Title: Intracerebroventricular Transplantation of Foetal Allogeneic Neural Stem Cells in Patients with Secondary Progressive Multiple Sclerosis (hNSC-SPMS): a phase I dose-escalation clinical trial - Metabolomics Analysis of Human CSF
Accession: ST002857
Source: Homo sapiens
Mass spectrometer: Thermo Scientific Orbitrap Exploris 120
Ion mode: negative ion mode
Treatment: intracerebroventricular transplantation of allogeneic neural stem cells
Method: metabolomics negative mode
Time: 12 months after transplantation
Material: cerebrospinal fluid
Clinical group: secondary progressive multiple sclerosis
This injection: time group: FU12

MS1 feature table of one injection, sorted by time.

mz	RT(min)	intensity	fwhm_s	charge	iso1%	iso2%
391.0194	2.23	1.0e6	1	1	15	-
517.0461	2.23	7.5e5	1	1	30	43
463.0590	2.23	5.6e5	1	1	27	-
451.0401	2.23	3.7e5	1	-	-	-
377.0038	2.23	2.8e5	2	-	-	-
279.1967	2.23	2.4e5	1	-	-	-
284.9743	2.23	1.8e5	2	-	-	-
149.0608	2.23	1.5e5	4	-	-	-
247.8430	2.23	1.2e5	3	-	-	-
522.0834	2.23	1.1e5	2	-	-	-
201.9575	2.23	1.1e5	3	-	-	-
171.1390	2.23	6.3e5	2	-	-	-
391.0911	2.23	2.9e5	2	-	-	-
544.0649	2.23	2.0e5	2	-	-	-
823.1148	2.23	1.9e5	3	-	-	-
385.2598	2.23	1.7e5	2	-	-	-
353.2064	2.23	1.5e5	4	-	-	-
335.1173	2.23	1.3e5	1	-	-	-
941.1601	2.23	9.1e4	2	-	-	-
595.1186	2.23	8.4e4	2	-	-	-
225.0076	2.23	1.2e6	2	-	-	-
417.3406	2.23	1.2e6	5	1	20	-
894.1564	2.23	1.0e6	5	-	-	-
240.0229	2.23	9.4e5	1	-	-	-
311.2229	2.23	9.2e5	2	1	19	-
405.2858	2.23	7.2e5	2	-	-	-
803.1055	2.23	6.2e5	6	1	74	50
449.2944	2.23	5.9e5	5	-	-	-
65.0145	2.23	5.4e5	2	-	-	-
391.2865	2.23	5.3e5	1	-	-	-
353.1997	2.23	4.4e5	5	-	-	-
896.1543	2.23	3.8e5	4	1	65	-
299.2228	2.23	3.3e5	1	-	-	-
821.1161	2.23	3.0e5	5	-	-	-
535.4025	2.23	2.4e5	5	-	-	-
381.2411	2.23	2.2e5	1	-	-	-
507.0307	2.23	2.2e5	2	-	-	-
307.2003	2.23	2.1e5	4	-	-	-
226.0072	2.23	2.1e5	2	-	-	-
281.2486	2.23	2.1e5	7	-	-	-
427.1821	2.23	1.9e5	4	-	-	-
441.2631	2.23	1.8e5	5	-	-	-
378.2939	2.23	1.6e5	4	-	-	-
594.3759	2.23	1.4e5	3	-	-	-
702.5971	2.23	1.3e5	2	-	-	-
331.0505	2.23	1.3e5	1	-	-	-
503.1625	2.23	1.3e5	3	-	-	-
466.3104	2.23	1.2e5	2	-	-	-
469.1029	2.23	1.1e5	2	-	-	-
653.3584	2.23	1.0e5	3	-	-	-
537.3840	2.23	8.9e4	3	-	-	-
367.2153	2.24	1.0e6	5	1	17	-
259.1192	2.24	7.9e5	1	-	-	-
435.0819	2.24	7.6e5	1	-	-	-
158.9391	2.24	6.8e5	3	-	-	-
426.0522	2.24	4.0e5	1	-	-	-
225.1497	2.24	3.6e5	1	-	-	-
127.0401	2.24	2.7e5	1	-	-	-
361.2781	2.24	2.1e5	4	-	-	-
469.2930	2.24	2.0e5	2	-	-	-
224.8036	2.24	1.3e5	4	-	-	-
159.9392	2.24	1.2e5	3	-	-	-
163.0402	2.24	1.2e5	4	-	-	-
82.9541	2.24	9.7e4	4	-	-	-
512.3618	2.24	9.5e4	2	-	-	-
858.0937	2.24	8.9e4	2	-	-	-
389.0767	2.24	1.1e6	1	1	29	-
183.1390	2.24	6.8e5	1	-	-	-
473.3850	2.24	4.3e5	4	-	-	-
136.8632	2.24	3.8e5	3	-	-	-
501.4163	2.24	2.6e5	5	-	-	-
125.9003	2.24	2.3e5	5	-	-	-
155.0018	2.24	2.1e5	7	-	-	-
446.2419	2.24	1.9e5	4	-	-	-
157.0870	2.24	1.6e5	3	-	-	-
527.2533	2.24	1.5e5	6	-	-	-
547.4225	2.24	9.7e4	2	-	-	-
793.1685	2.24	9.0e4	3	-	-	-
451.0228	2.25	4.2e5	2	1	31	-
859.0911	2.25	1.7e5	2	-	-	-
155.8742	2.25	1.6e5	3	-	-	-
74.9903	2.25	9.4e5	2	-	-	-
528.0706	2.25	5.1e5	2	-	-	-
376.0237	2.25	4.6e5	4	-	-	-
407.2655	2.26	1.3e6	10	-	-	-
317.0550	2.26	1.1e6	1	-	-	-
575.0702	2.26	4.0e5	2	-	-	-
136.8917	2.26	1.2e6	6	-	-	-
433.0665	2.26	8.6e5	1	-	-	-
379.2161	2.26	8.6e5	2	-	-	-
89.0244	2.26	7.5e5	15	-	-	-
248.0799	2.26	6.8e5	1	-	-	-
931.1306	2.26	5.5e5	2	-	-	-
275.0364	2.26	4.9e5	2	-	-	-
326.1877	2.26	4.6e5	2	-	-	-
225.0619	2.26	4.6e5	2	-	-	-
619.2835	2.26	4.1e5	1	-	-	-
103.0401	2.26	3.4e5	6	-	-	-
701.5942	2.26	2.8e5	5	-	-	-
485.0200	2.27	9.9e5	1	-	-	-
